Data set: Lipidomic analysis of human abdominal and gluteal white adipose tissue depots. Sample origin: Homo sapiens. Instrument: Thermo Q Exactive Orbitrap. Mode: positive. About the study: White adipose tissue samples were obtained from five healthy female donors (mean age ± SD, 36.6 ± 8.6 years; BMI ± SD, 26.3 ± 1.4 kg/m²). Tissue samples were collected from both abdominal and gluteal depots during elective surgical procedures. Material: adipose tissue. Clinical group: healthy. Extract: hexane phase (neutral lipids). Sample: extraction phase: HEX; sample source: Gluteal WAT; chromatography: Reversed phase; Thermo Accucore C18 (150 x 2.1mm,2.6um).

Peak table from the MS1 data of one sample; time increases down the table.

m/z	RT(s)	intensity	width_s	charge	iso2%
615.487	1719	9.7e4	112	-	-
522.386	1719	8.7e4	29	-	-
497.832	1722	9.5e4	117	-	-
699.798	1722	8.7e4	24	-	-
319.285	1725	1.2e5	397	-	-
767.661	1725	7.7e4	21	-	-
483.410	1727	1.6e5	495	-	-
651.337	1727	8.8e4	61	-	-
331.003	1730	5.1e5	522	-	-
267.232	1730	1.3e5	495	-	-
312.226	1730	1.0e5	279	-	-
289.179	1730	1.0e5	279	-	-
260.950	1730	9.2e4	88	-	-
337.217	1730	9.0e4	96	-	-
317.116	1730	8.0e4	48	-	-
256.264	1733	1.7e5	535	-	-
698.594	1733	8.7e4	112	-	-
836.735	1733	8.2e4	13	-	-
565.820	1735	8.7e4	80	-	-
538.801	1738	1.5e5	370	-	-
364.343	1738	1.3e5	476	-	-
282.280	1738	7.9e4	16	-	-
540.448	1741	2.5e5	590	-	-
251.164	1741	1.1e5	367	-	-
341.269	1741	8.6e4	24	-	-
252.204	1741	7.9e4	29	-	-
701.255	1741	7.8e4	27	-	-
328.082	1743	3.5e5	516	-	-
400.828	1743	2.0e5	411	-	-
342.228	1743	7.8e4	19	-	-
522.386	1746	8.0e4	24	-	-
924.753	1746	7.9e4	19	-	-
299.148	1746	7.3e4	13	-	-
513.420	1749	1.2e5	436	-	-
896.720	1749	9.8e4	61	-	-
740.640	1749	9.5e4	43	-	-
325.238	1749	8.4e4	35	-	-
570.438	1749	8.1e4	19	-	-
610.186	1751	3.6e5	575	-	-
604.791	1751	1.6e5	330	-	-
712.610	1751	9.5e4	146	-	-
276.879	1751	8.8e4	85	-	-
928.833	1751	8.8e4	32	-	-
476.360	1751	8.3e4	43	-	-
935.808	1751	7.4e4	21	-	-
740.766	1754	8.9e4	53	-	-
508.386	1754	8.9e4	40	-	-
298.348	1757	1.5e5	500	-	-
313.366	1757	1.5e5	556	-	-
267.196	1759	7.5e5	585	-	-
271.190	1759	7.9e4	45	-	-
470.334	1759	7.8e4	19	-	-
453.399	1762	1.0e5	101	-	-
866.778	1762	9.5e4	69	-	-
269.248	1765	1.6e5	532	-	-
739.630	1765	1.1e5	295	-	-
342.869	1767	3.0e5	460	-	-
478.179	1767	9.3e4	48	-	-
698.594	1767	8.2e4	66	-	-
328.012	1770	1.9e5	498	-	-
401.218	1770	1.5e5	508	-	-
377.327	1770	1.1e5	427	-	-
425.135	1770	1.0e5	43	-	-
416.355	1773	1.1e5	373	-	-
740.640	1773	8.4e4	122	-	-
334.837	1773	8.3e4	29	-	-
257.137	1773	8.1e4	58	-	-
557.446	1775	9.6e4	141	-	-
531.409	1781	7.8e4	16	-	-
255.196	1783	1.1e5	482	-	-
342.228	1783	8.4e4	24	-	-
299.148	1783	7.7e4	37	-	-
478.928	1783	7.6e4	58	-	-
596.438	1786	1.0e5	66	-	-
285.299	1786	9.1e4	96	-	-
341.269	1786	7.6e4	32	-	-
294.241	1789	8.8e4	16	-	-
536.804	1791	1.6e5	400	-	-
606.788	1791	1.5e5	316	-	-
279.181	1791	1.1e5	210	-	-
544.424	1791	7.9e4	13	-	-
287.222	1794	1.3e5	433	-	-
552.198	1794	1.1e5	400	-	-
371.102	1794	8.2e4	48	-	-
845.802	1794	8.0e4	27	-	-
327.217	1797	7.1e4	13	-	-
541.452	1799	8.6e4	27	-	-
271.190	1799	8.6e4	37	-	-
335.257	1799	8.3e4	45	-	-
604.539	1799	8.1e4	35	-	-
532.386	1805	1.0e5	392	-	-
507.861	1805	8.7e4	96	-	-
648.464	1805	7.8e4	21	-	-
412.854	1807	3.8e5	438	-	-
468.816	1807	1.8e5	381	-	-
674.776	1807	1.2e5	266	-	-
742.763	1807	1.1e5	202	-	-
699.798	1807	1.1e5	205	-	-
528.426	1807	9.5e4	125	-	-
702.538	1807	9.1e4	80	-	-
420.333	1807	8.6e4	58	-	-
476.360	1810	9.5e4	93	-	-
297.207	1810	8.4e4	32	-	-
508.386	1810	8.3e4	24	-	-
615.487	1812	9.0e4	29	-	-
303.158	1812	8.3e4	93	-	-
740.766	1815	1.1e5	157	-	-
829.726	1815	8.7e4	21	-	-
453.399	1815	8.4e4	91	-	-
521.383	1818	2.7e5	503	-	-
486.380	1818	1.0e5	45	-	-
337.216	1818	8.0e4	27	-	-
635.881	1818	7.5e4	48	-	-
344.866	1820	2.1e5	436	-	-
644.495	1823	1.4e5	436	-	-
585.530	1823	1.3e5	487	-	-
299.222	1823	1.1e5	408	-	-
531.410	1823	9.8e4	48	-	-
911.799	1823	8.6e4	13	-	-
420.969	1823	8.1e4	35	-	-
257.137	1823	7.9e4	24	-	-
439.873	1826	1.3e5	425	-	-
335.221	1828	1.1e5	389	-	-
652.553	1828	9.9e4	104	-	-
556.944	1828	7.8e4	37	-	-
470.334	1831	9.9e4	21	-	-
655.337	1831	9.8e4	152	-	-
270.280	1834	1.7e5	460	-	-
497.426	1834	8.7e4	40	-	-
325.238	1834	7.7e4	19	-	-
974.815	1834	7.3e4	16	-	-
344.244	1834	7.0e4	19	-	-
410.857	1836	6.2e5	460	-	-
478.845	1836	5.4e5	332	-	-
284.911	1836	2.3e5	506	-	-
429.262	1836	2.1e5	364	-	-
267.173	1836	2.0e5	516	-	-
470.813	1836	1.8e5	384	-	-
269.175	1836	1.1e5	348	-	-
319.225	1836	1.0e5	160	-	-
489.877	1836	8.6e4	37	-	-
365.106	1839	7.4e4	24	-	-
834.757	1839	7.0e4	27	-	-
736.611	1844	9.0e4	69	-	-
542.929	1847	1.1e5	48	-	-
286.908	1847	1.0e5	24	3	-
508.386	1847	9.0e4	64	-	-
553.461	1852	1.2e5	300	-	-
427.246	1852	7.8e4	27	-	-
251.001	1855	3.1e5	519	-	-
493.351	1855	1.8e5	482	-	-
288.956	1855	1.2e5	359	-	-
712.610	1855	9.6e4	53	-	-
766.694	1855	8.3e4	22	-	-
303.158	1855	8.0e4	22	-	-
426.219	1855	8.0e4	19	-	-
373.296	1855	7.5e4	32	-	-
385.236	1858	1.6e5	370	-	-
652.553	1858	8.8e4	43	-	-
341.233	1858	7.7e4	27	-	-
308.280	1860	1.4e5	503	-	-
297.207	1860	7.9e4	16	-	-
497.832	1860	7.5e4	21	-	-
415.274	1863	3.2e5	463	-	-
284.994	1863	1.5e5	378	-	-
522.386	1863	9.2e4	162	-	-
260.950	1863	8.9e4	189	-	-
565.820	1863	8.2e4	61	-	-
531.410	1863	7.9e4	13	-	-
283.153	1863	7.9e4	24	-	-
474.344	1863	7.0e4	29	-	-
684.579	1863	6.9e4	21	-	-
394.303	1866	2.2e5	466	-	-
558.511	1866	1.5e5	506	-	-
550.219	1866	9.5e4	24	-	-
294.241	1866	9.2e4	61	-	-
486.380	1866	8.7e4	56	-	-
557.865	1866	8.4e4	59	-	-
656.583	1866	8.3e4	16	-	-
773.276	1866	7.8e4	40	-	-
470.334	1869	9.1e4	82	-	-
604.539	1869	8.5e4	69	-	-
359.860	1869	7.8e4	32	-	-
337.236	1871	1.1e5	425	-	-
464.913	1871	9.0e4	162	-	-
870.758	1871	7.7e4	27	-	-
736.610	1876	9.9e4	42	-	-
367.247	1876	9.3e4	19	-	-
388.255	1879	9.3e4	45	-	-
299.148	1879	8.8e4	72	-	-
834.757	1879	7.2e4	24	-	-
425.135	1882	9.8e4	50	-	-
325.238	1882	8.6e4	53	-	-
616.817	1884	2.5e5	261	-	-
293.197	1884	1.5e5	559	-	-
420.333	1884	9.4e4	61	-	-
497.426	1884	9.1e4	50	-	-
880.826	1887	9.5e4	24	-	-
575.848	1887	9.3e4	72	-	-
263.165	1887	9.1e4	69	-	-
263.082	1887	8.7e4	32	-	-
457.276	1887	6.9e4	24	-	-
750.795	1890	2.5e5	242	-	-
808.750	1890	9.8e4	114	-	-
476.360	1890	8.3e4	50	-	-
286.908	1890	7.5e4	19	-	-
454.294	1892	1.1e5	253	-	-
478.179	1895	9.2e4	75	-	-
450.897	1898	1.0e5	199	-	-
381.226	1900	1.1e5	282	-	-
342.228	1900	7.3e4	21	-	-
638.310	1903	8.2e4	24	-	-
834.757	1906	1.0e5	19	-	-
285.299	1906	9.0e4	99	-	-
373.296	1906	8.6e4	16	-	-
283.153	1906	7.9e4	35	-	-
252.204	1908	8.1e4	42	-	-
919.816	1908	7.4e4	45	-	-
892.796	1911	2.7e5	543	-	-
685.437	1911	2.6e5	430	-	-
430.244	1911	2.2e5	284	-	-
888.766	1911	2.0e5	279	-	-
862.751	1911	1.6e5	383	-	-
469.394	1911	1.2e5	411	-	-
702.538	1911	1.1e5	66	-	-
351.253	1911	9.6e4	274	-	-
570.438	1911	9.2e4	168	-	-
614.820	1914	3.9e5	276	-	-
442.302	1914	2.1e5	482	-	-
652.553	1914	8.7e4	42	-	-
425.216	1916	3.5e5	503	-	-
337.217	1916	8.1e4	72	-	-
488.957	1919	1.4e5	258	-	-
563.823	1919	1.3e5	466	-	-
865.770	1922	1.3e5	237	-	-
954.758	1922	1.1e5	154	-	-
267.159	1922	1.1e5	327	-	-
698.594	1922	8.4e4	37	-	-
263.082	1922	8.3e4	27	-	-
393.299	1924	8.3e5	324	-	-
480.842	1924	2.9e5	417	-	-
348.991	1924	2.2e5	324	-	-
623.305	1924	8.7e4	24	-	-
335.257	1924	7.7e4	27	-	-
565.820	1924	7.4e4	13	-	-
625.239	1927	2.5e5	519	-	-
293.174	1927	1.1e5	356	-	-
363.311	1927	1.1e5	234	-	-
343.132	1927	8.9e4	32	-	-
625.852	1927	8.8e4	72	-	-
1042.803	1927	8.1e4	16	-	-
478.179	1927	7.2e4	27	-	-
352.898	1930	1.2e6	335	-	-
422.883	1930	5.5e5	282	-	-
684.805	1930	2.1e5	239	-	-
818.782	1930	1.9e5	213	-	-
261.077	1930	1.7e5	351	-	-
659.289	1930	1.7e5	419	-	-
752.792	1930	1.6e5	218	-	-
672.779	1930	1.3e5	314	-	-
550.219	1930	9.9e4	37	-	-
299.147	1930	8.7e4	27	-	-
792.674	1930	8.5e4	37	-	-
682.808	1932	3.0e5	255	-	-
469.330	1932	2.5e5	466	-	-
455.315	1932	1.7e5	436	-	-
268.212	1932	1.6e5	524	-	-
686.441	1932	1.3e5	316	-	-
810.753	1932	1.1e5	406	-	-
866.779	1932	9.7e4	165	-	-
478.928	1932	9.0e4	19	-	-
286.908	1932	8.4e4	37	-	-
767.785	1932	8.3e4	66	-	-
441.299	1935	7.2e5	466	-	-
546.833	1935	4.5e5	311	-	-
333.301	1935	1.1e5	194	-	-
420.969	1935	1.0e5	112	-	-
518.885	1935	8.6e4	66	-	-
294.215	1935	8.0e4	42	-	-
272.223	1935	7.3e4	27	-	-
356.289	1938	8.0e4	24	-	-
436.860	1938	8.0e4	21	-	-
886.768	1940	1.4e5	157	-	-
820.780	1940	1.4e5	194	-	-
453.399	1940	8.9e4	50	-	-
614.568	1940	8.6e4	53	-	-
354.895	1943	3.9e5	327	-	-
548.830	1943	3.1e5	295	-	-
497.426	1943	8.0e4	13	-	-
631.810	1946	1.2e5	322	-	-
421.889	1946	1.1e5	207	-	-
497.832	1946	8.0e4	56	-	-
837.773	1946	7.9e4	24	-	-
371.102	1946	7.2e4	19	-	-
429.241	1948	7.5e5	295	-	-
505.864	1948	3.1e5	327	-	-
349.061	1948	2.7e5	446	-	-
350.988	1948	2.3e5	324	-	-
369.889	1948	2.2e5	519	-	-
391.108	1948	1.9e5	338	-	-
342.228	1948	7.6e4	21	-	-
437.876	1951	3.5e5	514	-	-
573.852	1951	2.8e5	290	-	-
641.839	1951	2.4e5	247	-	-
709.826	1951	2.2e5	176	-	-
569.435	1951	1.9e5	295	-	-
777.814	1951	1.9e5	175	-	-
385.155	1951	1.8e5	314	-	-
845.801	1951	1.5e5	138	-	-
340.294	1951	8.0e4	40	-	-
259.133	1953	5.6e5	125	-	-
332.332	1953	3.5e5	582	-	-
340.358	1953	2.7e5	585	-	-
311.930	1953	2.6e5	82	-	-
425.135	1953	1.2e5	19	-	-
913.788	1953	1.1e5	24	-	-
493.123	1953	1.1e5	13	-	-
981.775	1953	9.6e4	16	-	-
556.861	1956	1.3e6	218	-	-
624.849	1956	1.1e6	173	1	29
447.905	1956	1.1e6	21	-	-
692.836	1956	1.0e6	136	-	-
515.893	1956	9.6e5	13	-	-
270.978	1956	8.0e5	58	-	-
583.881	1956	7.6e5	16	-	-
828.811	1956	7.6e5	13	1	30
760.824	1956	7.6e5	93	-	-
423.200	1956	7.3e5	181	1	-
451.231	1956	7.2e5	160	1	-
379.917	1956	6.4e5	27	-	-
651.868	1956	6.2e5	16	-	-
719.855	1956	6.2e5	13	-	-
787.843	1956	5.4e5	11	-	-
299.111	1956	5.0e5	332	-	-
896.799	1956	4.9e5	13	-	-
855.830	1956	4.7e5	11	-	-
474.941	1956	4.4e5	13	-	-
964.786	1956	4.3e5	13	-	-
558.858	1956	3.8e5	221	-	-
365.106	1956	3.8e5	13	-	-
343.296	1956	3.6e5	543	-	-
1032.773	1956	3.5e5	11	-	-
694.834	1956	3.4e5	101	-	-
765.838	1956	3.4e5	8	-	-
365.278	1956	3.3e5	16	-	-
991.805	1956	3.0e5	13	-	-
542.929	1956	2.9e5	13	-	-
762.821	1956	2.8e5	43	-	-
304.155	1956	2.5e5	48	-	-
417.346	1956	2.4e5	173	-	-
406.953	1956	2.2e5	16	-	-
864.765	1956	2.0e5	522	-	-
294.241	1956	1.9e5	27	-	-
271.189	1956	1.7e5	24	-	-
918.812	1956	1.7e5	471	-	-
261.111	1956	1.6e5	274	-	-
651.336	1956	1.6e5	93	-	-
319.225	1956	1.2e5	88	-	-
932.792	1956	1.0e5	21	-	-
623.305	1956	1.0e5	16	-	-
371.327	1956	9.7e4	11	-	-
736.859	1959	1.4e6	11	-	-
872.834	1959	1.3e6	11	-	-
446.889	1959	1.2e6	13	-	-
1178.778	1959	1.1e6	11	-	-
940.821	1959	1.1e6	11	-	-
256.963	1959	9.6e5	16	-	-
514.877	1959	8.8e5	13	-	-
378.901	1959	8.5e5	13	-	-
668.872	1959	7.7e5	11	-	-
273.168	1959	6.9e5	27	-	-
582.864	1959	6.9e5	13	-	-
460.925	1959	6.6e5	13	-	-
650.851	1959	6.3e5	13	-	-
718.839	1959	5.2e5	13	-	-
528.913	1959	5.1e5	11	-	-
596.900	1959	4.8e5	11	-	-
786.826	1959	4.7e5	11	-	-
351.100	1959	4.5e5	64	-	-
854.814	1959	3.4e5	11	-	-
664.888	1959	3.4e5	13	-	-
392.938	1959	3.4e5	13	-	-
732.875	1959	3.3e5	11	-	-
800.863	1959	3.1e5	11	-	-
923.817	1959	3.1e5	13	-	-
880.821	1959	3.0e5	8	-	-
610.916	1959	2.9e5	13	-	-
310.913	1959	2.5e5	11	-	-
922.802	1959	2.4e5	11	-	-
678.903	1959	2.4e5	11	-	-
990.789	1959	2.2e5	11	-	-
255.979	1959	2.2e5	11	-	-
746.891	1959	2.1e5	11	-	-
257.137	1959	1.8e5	29	-	-
479.263	1959	1.4e5	290	-	-
331.210	1959	1.4e5	13	-	-
317.116	1959	1.3e5	170	-	-
457.276	1959	1.1e5	58	-	-
315.179	1959	1.1e5	19	-	-
436.871	1961	1.3e6	16	-	-
